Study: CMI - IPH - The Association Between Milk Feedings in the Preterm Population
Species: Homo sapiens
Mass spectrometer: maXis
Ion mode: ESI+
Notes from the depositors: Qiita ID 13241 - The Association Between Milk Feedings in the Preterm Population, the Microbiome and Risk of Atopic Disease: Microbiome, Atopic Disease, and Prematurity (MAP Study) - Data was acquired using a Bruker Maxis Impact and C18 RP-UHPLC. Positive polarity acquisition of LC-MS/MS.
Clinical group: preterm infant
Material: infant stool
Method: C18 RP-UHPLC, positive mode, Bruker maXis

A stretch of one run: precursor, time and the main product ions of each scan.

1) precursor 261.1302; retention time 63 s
131.0014 13, 149.0104 11, 217.0773 4, 223.0466 4, 261.1295 100

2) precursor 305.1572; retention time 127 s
122.0369 3, 137.0591 13, 181.0582 2, 305.1573 100

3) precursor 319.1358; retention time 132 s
131.0008 5, 261.1295 25, 303.1373 6, 319.1373 100

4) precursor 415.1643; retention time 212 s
205.0874 7, 209.0486 18, 217.0856 7, 227.0591 62, 245.0699 100, 246.0732 11, 263.0804 87, 264.0840 9,
281.0905 8, 415.1660 7

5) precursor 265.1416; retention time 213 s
107.0505 13, 125.0596 15, 145.0656 16, 171.0339 11, 173.0584 15, 191.1089 13, 209.1180 13, 245.0679 11,
249.1474 13, 265.1408 100

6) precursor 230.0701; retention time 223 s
77.0403 5, 105.0338 100, 106.0375 12, 149.0598 52, 150.0623 7, 160.9912 13, 165.9930 5, 179.0025 18,
197.0112 18, 215.0218 21

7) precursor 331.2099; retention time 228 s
105.0337 34, 106.0376 6, 107.0496 3, 109.1014 3, 149.0592 100, 150.0648 4, 255.1178 4, 331.2087 33

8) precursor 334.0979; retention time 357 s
105.0341 58, 106.0376 4, 149.0603 100, 150.0636 8, 160.9917 9, 179.0026 11, 197.0129 14, 215.0238 15,
267.0557 2, 285.0661 2

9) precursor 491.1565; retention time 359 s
105.0342 62, 149.0604 92, 197.0132 12, 215.0240 15, 334.0977 100, 335.1007 12, 371.0825 21, 389.0928 12,
475.1097 47, 476.1129 14

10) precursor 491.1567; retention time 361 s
105.0342 71, 149.0604 100, 150.0634 12, 197.0132 13, 215.0241 17, 334.0977 99, 371.0832 23, 389.0926 14,
475.1093 49, 476.1122 15

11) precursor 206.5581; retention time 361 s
77.0389 16, 95.0527 9, 105.0340 100, 147.9832 16, 160.9919 50, 165.9962 7, 179.0023 66, 184.0051 24,
197.0128 75, 202.0132 12

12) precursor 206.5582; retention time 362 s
77.0399 13, 105.0343 100, 147.9837 14, 160.9920 48, 165.9959 9, 179.0033 47, 180.0053 7, 184.0048 14,
197.0124 66, 202.0157 10

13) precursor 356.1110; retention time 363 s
95.0499 6, 105.0340 80, 149.0608 100, 150.0627 9, 160.9922 15, 163.0754 8, 179.0022 7, 197.0134 13,
215.0235 15, 267.0604 8

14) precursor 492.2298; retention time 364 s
105.0341 70, 149.0605 100, 197.0133 14, 215.0236 18, 267.0552 12, 285.0663 13, 334.0979 96, 371.0822 22,
389.0927 15, 475.1094 44

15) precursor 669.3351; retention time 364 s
337.1061 6, 337.2098 4, 353.0798 9, 355.2178 23, 356.2222 4, 373.2286 100, 374.2325 19, 391.2392 28,
392.2439 8, 669.3362 15

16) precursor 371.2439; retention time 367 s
83.0875 7, 97.1025 7, 105.0340 32, 125.0959 8, 149.0605 100, 160.9901 7, 171.1042 8, 178.9992 8,
197.0109 8, 215.0253 9

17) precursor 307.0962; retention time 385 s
105.0341 100, 106.0370 8, 151.1099 7, 157.0175 6, 163.0766 66, 164.0789 9, 165.0915 66, 179.1059 6,
193.1224 6, 307.0941 5

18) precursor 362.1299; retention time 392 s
77.0390 2, 105.0344 100, 106.0378 6, 160.9921 5, 163.0762 64, 164.0797 6, 179.0029 7, 197.0133 7,
215.0251 9

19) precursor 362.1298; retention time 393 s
105.0343 100, 106.0379 9, 160.9917 5, 163.0763 66, 164.0800 8, 179.0028 8, 197.0139 8, 215.0247 7

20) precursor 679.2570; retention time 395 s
337.1073 100, 338.1104 22, 339.1115 3, 365.1390 58, 366.1409 15, 367.1423 2

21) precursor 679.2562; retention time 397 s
163.0749 3, 337.1072 100, 337.2102 2, 338.1104 23, 339.1130 3, 365.1392 69, 366.1418 18, 367.1484 3,
379.1187 2

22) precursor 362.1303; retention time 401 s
105.0344 100, 106.0378 6, 160.9919 7, 163.0763 68, 164.0800 6, 179.0025 9, 197.0134 11, 215.0239 12

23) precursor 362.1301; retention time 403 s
105.0344 100, 106.0377 7, 160.9921 6, 163.0764 66, 164.0798 6, 179.0027 8, 197.0134 11, 215.0242 11

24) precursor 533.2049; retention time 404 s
105.0343 90, 163.0763 100, 301.1111 24, 362.1299 48, 381.1039 23, 399.1148 55, 400.1186 14, 503.1416 91,
504.1449 31, 521.1521 26

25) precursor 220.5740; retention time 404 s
77.0395 8, 95.0502 5, 105.0341 100, 147.9844 10, 160.9918 35, 179.0021 38, 180.0066 5, 184.0060 12,
197.0127 43, 215.0237 51

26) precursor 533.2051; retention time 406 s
105.0344 96, 163.0763 100, 301.1110 23, 362.1301 49, 381.1044 23, 399.1149 61, 400.1181 15, 503.1419 90,
504.1448 28, 521.1526 38

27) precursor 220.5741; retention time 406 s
77.0396 8, 95.0504 9, 105.0341 100, 106.0387 11, 112.9923 7, 160.9918 35, 179.0034 40, 197.0126 43,
202.0169 8, 215.0248 39

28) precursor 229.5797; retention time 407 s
77.0397 13, 95.0496 10, 105.0346 100, 147.9841 11, 160.9923 66, 165.9948 12, 179.0030 60, 184.0063 16,
197.0130 89, 215.0235 98

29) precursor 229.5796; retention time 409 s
77.0398 9, 95.0502 7, 105.0342 97, 147.9833 7, 160.9920 57, 165.9956 9, 179.0022 43, 197.0137 71,
202.0152 8, 215.0243 100

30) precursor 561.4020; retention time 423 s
89.0611 1, 105.0382 1, 133.0867 1, 149.0602 1, 163.0761 1, 177.1116 1, 365.1394 1, 558.3394 1,
559.3279 1, 561.4019 100

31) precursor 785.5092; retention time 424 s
123.0433 1, 133.0857 1, 177.1143 1, 233.1938 1, 234.1984 1, 781.5381 1, 782.5350 2, 783.4215 1,
783.5359 1, 785.5091 100

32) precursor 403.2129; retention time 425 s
105.0342 18, 163.0763 16, 164.0809 2, 207.0543 2, 233.0712 2, 251.0811 3, 372.2200 3, 400.3151 4,
401.2408 11, 403.2128 100

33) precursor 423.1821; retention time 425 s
89.0600 2, 105.0348 1, 133.0885 1, 163.0757 3, 243.0995 2, 301.1441 32, 302.1481 5, 394.2304 1,
420.2788 2, 423.1809 100

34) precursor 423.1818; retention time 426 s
89.0609 1, 105.0334 2, 133.0893 2, 163.0751 2, 179.1043 1, 301.1435 37, 302.1472 8, 353.2021 3,
371.2131 3, 423.1816 100

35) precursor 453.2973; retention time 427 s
89.0608 12, 133.0864 15, 207.0571 6, 251.0826 5, 277.0985 7, 428.2717 8, 450.2876 46, 450.7896 32,
451.2904 7, 453.2971 100

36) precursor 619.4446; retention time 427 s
331.9564 2, 393.9741 4, 415.9753 2, 455.9900 3, 475.9968 3, 477.9944 6, 540.0107 14, 558.0223 4,
617.4320 2, 619.4449 100

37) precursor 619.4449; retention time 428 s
331.9564 1, 393.9729 2, 413.9828 1, 415.9749 2, 455.9924 2, 475.9980 3, 477.9944 4, 540.0111 11,
558.0227 4, 619.4448 100

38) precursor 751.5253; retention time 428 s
751.5242 100

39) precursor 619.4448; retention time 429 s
331.9563 1, 393.9733 1, 413.9798 1, 415.9747 1, 455.9910 1, 475.9979 1, 477.9919 2, 540.0107 6,
558.0216 2, 619.4445 100

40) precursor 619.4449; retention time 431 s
393.9746 1, 413.9803 1, 415.9759 1, 455.9913 1, 475.9962 1, 477.9937 2, 540.0109 5, 558.0231 1,
619.4446 100

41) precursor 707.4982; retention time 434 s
707.4976 100

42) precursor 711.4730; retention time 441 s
355.2858 1, 707.4999 3, 708.5026 18, 709.5038 4, 711.4719 100

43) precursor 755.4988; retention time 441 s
233.1944 1, 277.2198 1, 355.2856 1, 751.5251 6, 752.5292 21, 753.4515 1, 753.5306 7, 755.4985 100

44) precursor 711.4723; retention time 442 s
355.2855 1, 365.1385 1, 366.1475 1, 707.4996 2, 708.5014 14, 709.5053 4, 711.4719 100

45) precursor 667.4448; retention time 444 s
355.2853 1, 663.4695 2, 664.4745 14, 665.4764 4, 667.4456 100

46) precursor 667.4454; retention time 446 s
133.0864 2, 355.2846 5, 451.2353 2, 484.3080 1, 607.3849 1, 663.4779 4, 664.4749 31, 665.3986 2,
665.4794 9, 667.4438 100

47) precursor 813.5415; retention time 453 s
278.2228 1, 809.5699 1, 810.5726 2, 811.5726 1, 813.5414 100

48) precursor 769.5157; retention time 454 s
766.5437 2, 767.5442 1, 769.5153 100

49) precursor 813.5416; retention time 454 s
123.0415 1, 184.0745 1, 233.1925 1, 277.2194 1, 278.2224 1, 809.5620 1, 810.5747 2, 811.4463 1,
811.5628 1, 813.5416 100

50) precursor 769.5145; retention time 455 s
766.5442 2, 767.5480 1, 769.5153 100

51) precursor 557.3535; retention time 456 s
121.0660 3, 277.2180 3, 363.1809 3, 407.2082 6, 451.2341 5, 495.2599 4, 554.3431 8, 554.8444 6,
555.3484 4, 557.3524 100

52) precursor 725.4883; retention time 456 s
722.5200 3, 723.5220 1, 725.4881 100

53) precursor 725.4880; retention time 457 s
722.5167 2, 725.4882 100

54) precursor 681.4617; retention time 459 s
123.0434 1, 337.1082 2, 365.1408 4, 366.1418 1, 678.4938 3, 679.3709 1, 679.4987 1, 681.4618 100

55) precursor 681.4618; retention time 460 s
337.1061 2, 365.1400 4, 366.1413 1, 678.4935 2, 681.4618 100

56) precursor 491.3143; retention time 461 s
121.0662 6, 233.1917 5, 363.1797 3, 407.2065 7, 451.2350 6, 488.3056 19, 488.3723 7, 488.8059 13,
489.3074 6, 491.3139 100

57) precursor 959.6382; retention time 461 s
121.0669 1, 133.0853 1, 233.1907 1, 277.2192 1, 278.2233 1, 955.6894 1, 956.6859 1, 959.6370 100

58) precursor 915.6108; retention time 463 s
233.1916 1, 277.2201 1, 278.2216 1, 912.6555 1, 915.6110 100

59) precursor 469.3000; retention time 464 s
93.0713 9, 121.0653 13, 181.0827 6, 209.0814 6, 233.1919 7, 437.2651 6, 466.2927 59, 466.7904 32,
467.3015 8, 469.3000 100

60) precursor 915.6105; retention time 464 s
233.1914 1, 234.1963 1, 277.2198 1, 278.2245 1, 911.6593 1, 915.6105 100
